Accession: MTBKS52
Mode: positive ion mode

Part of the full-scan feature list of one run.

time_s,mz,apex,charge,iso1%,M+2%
674,141.989,1.7e1,-,-,-
675,1061.551,6.4e1,-,-,-
675,619.206,5.4e1,-,-,-
675,113.968,3.6e1,-,-,-
675,1050.452,2.1e1,-,-,-
676,502.297,3.5e1,-,-,-
676,547.756,2.8e1,-,-,-
676,1122.509,2.6e1,-,-,-
676,535.183,2.2e1,-,-,-
676,288.119,1.4e1,-,-,-
676,546.753,3.9e1,-,-,-
676,453.218,3.8e1,-,-,-
676,413.188,2.4e1,-,-,-
677,1041.606,4.1e1,-,-,-
677,523.635,3.8e1,-,-,-
677,522.003,3.7e1,-,-,-
677,806.386,2.0e1,1,75,-
677,1123.483,1.9e1,-,-,-
677,574.216,1.8e1,-,-,-
677,548.261,6.7e1,1,48,-
677,634.163,4.8e1,-,-,-
677,288.619,4.7e1,-,-,-
677,184.076,2.9e1,-,-,-
677,1152.416,2.5e1,-,-,-
677,1063.540,1.7e1,-,-,-
677,576.227,1.5e1,-,-,-
678,240.095,4.7e1,-,-,-
678,1120.486,3.8e1,-,-,-
678,806.901,2.7e1,1,81,-
678,1154.412,2.4e1,-,-,-
678,1057.535,4.5e1,-,-,-
678,623.194,1.8e1,-,-,-
679,1147.404,1.9e1,-,-,-
679,632.147,8.1e1,-,-,-
679,158.005,2.3e1,-,-,-
679,1153.389,1.4e1,-,-,-
680,596.266,7.6e1,-,-,-
680,546.322,6.9e1,-,-,-
680,1052.536,4.7e1,-,-,-
680,511.234,3.0e1,-,-,-
680,515.281,2.4e1,-,-,-
680,286.110,2.0e1,-,-,-
681,139.990,3.7e1,-,-,-
681,471.202,2.4e1,-,-,-
681,111.526,2.4e1,-,-,-
681,544.240,3.6e1,-,-,-
681,543.238,2.7e1,-,-,-
681,130.971,2.4e1,-,-,-
681,440.253,2.2e1,-,-,-
682,182.967,2.2e1,-,-,-
682,617.190,1.7e1,-,-,-
682,406.150,1.5e1,-,-,-
682,545.213,2.2e1,-,-,-
683,569.199,3.2e1,-,-,-
683,355.264,3.1e1,-,-,-
683,575.177,1.4e1,-,-,-
683,128.956,2.2e1,-,-,-
684,482.291,6.1e1,-,-,-
684,275.187,2.9e1,-,-,-
685,143.966,2.0e1,-,-,-
685,140.999,1.3e1,-,-,-
686,158.004,2.4e1,-,-,-
686,115.970,2.1e1,-,-,-
686,130.012,1.5e1,-,-,-
687,532.168,1.5e1,-,-,-
687,392.156,2.1e1,-,-,-
688,505.226,6.2e1,-,-,-
688,111.522,2.1e1,-,-,-
688,302.958,1.7e1,-,-,-
689,500.236,5.1e1,-,-,-
689,259.197,4.9e1,-,-,-
689,1025.517,1.4e1,-,-,-
690,1011.426,5.8e1,1,42,-
690,955.479,3.5e1,-,-,-
690,229.041,3.1e1,-,-,-
690,1012.417,3.0e1,-,-,-
690,141.959,2.2e1,-,-,-
690,564.140,1.8e1,-,-,-
690,561.142,4.4e1,-,-,-
690,560.141,3.4e1,-,-,-
690,506.232,3.2e1,-,-,-
690,998.537,3.0e1,-,-,-
690,1046.455,2.2e1,-,-,-
690,540.715,2.1e1,-,-,-
691,1026.503,4.5e1,-,-,-
691,1013.450,4.4e1,-,-,-
691,563.145,3.5e1,-,-,-
691,530.222,3.2e1,-,-,-
691,1027.522,2.7e1,-,-,-
691,490.228,2.5e1,-,-,-
691,534.183,2.3e1,-,-,-
691,473.110,1.9e1,-,-,-
691,567.172,1.7e1,-,-,-
691,1049.478,1.5e1,-,-,-
692,412.185,6.1e1,-,-,-
693,452.207,7.9e1,-,-,-
693,287.616,2.8e1,-,-,-
693,143.962,2.5e1,-,-,-
693,502.289,1.7e1,-,-,-
693,576.208,1.6e1,-,-,-
693,602.221,1.3e1,-,-,-
694,1056.533,5.3e1,-,-,-
694,288.623,3.5e1,-,-,-
694,549.254,1.7e1,-,-,-
694,158.964,4.8e1,-,-,-
694,287.109,2.1e1,-,-,-
694,182.963,1.6e1,-,-,-
695,511.218,4.1e1,-,-,-
695,633.152,2.5e1,-,-,-
695,573.202,2.0e1,-,-,-
695,269.165,1.8e1,-,-,-
695,569.194,5.0e1,1,43,-
696,539.260,6.2e1,-,-,-
696,561.334,3.1e1,-,-,-
696,311.013,2.6e1,-,-,-
696,568.190,5.8e1,-,-,-
696,515.285,4.9e1,1,33,-
696,204.125,1.4e1,-,-,-
697,543.237,5.1e1,2,74,-
697,286.107,3.0e1,-,-,-
697,130.966,1.5e1,-,-,-
697,286.103,2.6e1,-,-,-
698,617.204,2.5e1,1,36,-
698,501.253,2.3e1,-,-,-
699,523.220,1.4e1,-,-,-
699,154.986,1.5e1,-,-,-
700,115.972,1.8e1,-,-,-
700,113.018,1.4e1,-,-,-
700,101.072,1.3e1,-,-,-
701,110.024,2.6e1,-,-,-
702,650.162,3.6e1,-,-,-
702,653.173,3.0e1,-,-,-
702,158.000,2.2e1,-,-,-
702,130.011,1.4e1,-,-,-
702,651.173,3.5e1,-,-,-
703,619.241,7.9e1,1,37,-
703,158.965,5.0e1,-,-,-
704,100.515,2.9e1,-,-,-
704,335.135,2.2e1,-,-,-
704,112.521,1.7e1,-,-,-
706,113.016,1.7e1,-,-,-
706,524.239,1.5e1,-,-,-
707,333.131,1.6e1,-,-,-
707,100.514,3.4e1,-,-,-
707,306.261,1.7e1,-,-,-
708,110.020,2.4e1,-,-,-
708,545.354,2.0e1,-,-,-
708,454.253,3.8e1,-,-,-
708,182.966,2.0e1,-,-,-
709,184.983,3.2e1,-,-,-
709,165.984,1.4e1,-,-,-
710,478.263,1.6e1,-,-,-
711,243.876,1.4e1,-,-,-
712,140.995,2.1e1,-,-,-
712,113.020,1.4e1,-,-,-
713,113.972,3.6e1,-,-,-
713,471.210,3.4e1,-,-,-
713,158.002,2.2e1,-,-,-
714,489.230,7.3e1,-,-,-
714,471.219,4.1e1,-,-,-
715,507.229,4.9e1,-,-,-
715,489.106,1.9e1,-,-,-
715,253.037,1.6e1,-,-,-
715,865.387,2.0e1,-,-,-
716,487.118,1.4e1,-,-,-
716,455.193,4.9e1,-,-,-
716,113.967,3.1e1,-,-,-
717,157.998,2.8e1,-,-,-
717,489.124,2.4e1,-,-,-
717,112.521,2.0e1,-,-,-
717,142.990,1.4e1,-,-,-
718,141.957,2.6e1,-,-,-
718,158.961,5.5e1,-,-,-
718,186.962,3.4e1,-,-,-
718,115.969,2.5e1,-,-,-
719,277.202,2.2e1,-,-,-
719,522.232,1.3e1,-,-,-
719,184.983,3.5e1,-,-,-
719,130.970,1.9e1,-,-,-
720,140.995,2.0e1,-,-,-
720,528.359,2.0e1,-,-,-
720,489.115,1.5e1,-,-,-
720,145.953,1.3e1,-,-,-
721,110.022,3.1e1,-,-,-
721,128.956,2.0e1,-,-,-
722,454.337,1.8e1,-,-,-
723,165.982,1.5e1,-,-,-
723,380.314,3.7e1,-,-,-
723,484.350,2.7e1,-,-,-
724,366.298,2.9e1,-,-,-
724,113.966,3.1e1,-,-,-
724,291.245,1.5e1,-,-,-
725,401.266,8.0e1,-,-,-
725,111.524,3.7e1,-,-,-
725,380.310,3.4e1,-,-,-
725,357.248,7.2e1,-,-,-
725,143.964,2.8e1,-,-,-
725,130.007,1.5e1,-,-,-
726,410.317,2.0e1,-,-,-
726,840.425,1.4e1,-,-,-
